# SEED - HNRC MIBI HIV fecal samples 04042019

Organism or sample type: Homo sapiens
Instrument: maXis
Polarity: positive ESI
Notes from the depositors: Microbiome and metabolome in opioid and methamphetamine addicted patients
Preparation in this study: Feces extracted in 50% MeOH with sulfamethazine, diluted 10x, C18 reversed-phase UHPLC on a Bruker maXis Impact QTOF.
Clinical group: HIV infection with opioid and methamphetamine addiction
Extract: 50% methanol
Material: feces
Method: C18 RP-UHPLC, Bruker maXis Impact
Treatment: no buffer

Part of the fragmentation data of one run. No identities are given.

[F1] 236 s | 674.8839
72.0794:32
89.0572:61
120.0797:38
124.0712:39
133.0841:100
159.0903:47
177.1040:45
267.1110:30
306.1686:38
393.2093:76
430.1991:98
437.2381:79
481.2693:65
525.2911:42

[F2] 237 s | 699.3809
89.0580:3
133.0845:4
166.0842:1
177.1108:1
269.1478:1
305.1524:1
393.2132:1
437.2350:2
481.2613:1
696.3682:10
696.8683:9
697.3716:4
697.8732:2
699.3779:100

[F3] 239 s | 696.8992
86.0953:21
89.0565:56
111.0440:41
127.0405:22
129.0987:30
133.0826:100
177.1108:45
180.1011:34
243.1160:28
301.1505:35
359.1284:21
449.2146:56
461.1637:21
667.2466:22

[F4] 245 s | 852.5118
166.0849:1
180.0992:1
229.1563:3
303.1324:1
343.1674:1
425.0771:3
550.1603:1
591.3125:1
723.1913:1
723.2286:1
850.4045:1
852.5115:100

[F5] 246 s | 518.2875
110.0706:6
124.0738:7
137.0588:5
166.0829:8
173.1263:5
270.1388:6
271.1389:7
343.1653:6
345.1494:9
398.3397:54
399.3434:11
437.2317:6
516.2585:6
518.2890:100

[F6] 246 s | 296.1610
110.0581:48
124.0732:100
125.0812:49
136.0744:19
164.0699:24
211.1198:27
212.1274:11
225.1371:15
269.1293:10
271.1429:15
283.1413:14
284.1467:13
285.1579:53
286.1617:12

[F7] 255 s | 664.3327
205.0938:8
249.1208:13
250.1263:8
273.1577:12
343.1616:22
372.1916:31
373.1956:11
416.1810:57
417.1866:28
521.2744:9
540.2571:9
591.3192:10
620.3458:15
664.3328:100

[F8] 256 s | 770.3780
136.0726:7
273.1588:7
343.1638:35
344.1659:9
478.2320:18
522.2258:16
523.2271:14
529.2797:13
591.3149:13
592.3283:7
601.2965:8
646.3019:8
726.3926:9
770.3754:100

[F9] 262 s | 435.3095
124.0734:5
136.0722:7
161.1309:6
164.0685:100
166.0850:9
182.0784:31
287.1340:6
287.2076:6
299.1377:6
326.1183:11
343.1635:9
347.1286:8
399.2849:8
414.3329:6

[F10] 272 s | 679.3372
166.0845:10
192.0998:100
264.0869:16
301.1522:22
315.1692:22
317.1852:30
318.1893:12
343.1662:25
387.1528:22
389.1693:13
429.1631:10
492.2468:8
534.2200:11
554.2449:10

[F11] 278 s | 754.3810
273.1577:12
343.1641:33
344.1682:7
370.1766:6
462.2372:12
463.2446:8
466.2313:5
506.2263:15
507.2339:15
513.2841:9
585.3090:7
591.3176:13
710.3879:7
754.3819:100

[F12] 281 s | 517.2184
124.0733:5
129.1017:9
130.0834:14
142.9364:100
144.9306:5
147.1116:12
229.1560:5
339.2672:8
359.1541:5
395.2544:15
485.3738:36
503.3825:28
504.3846:6
515.1974:23
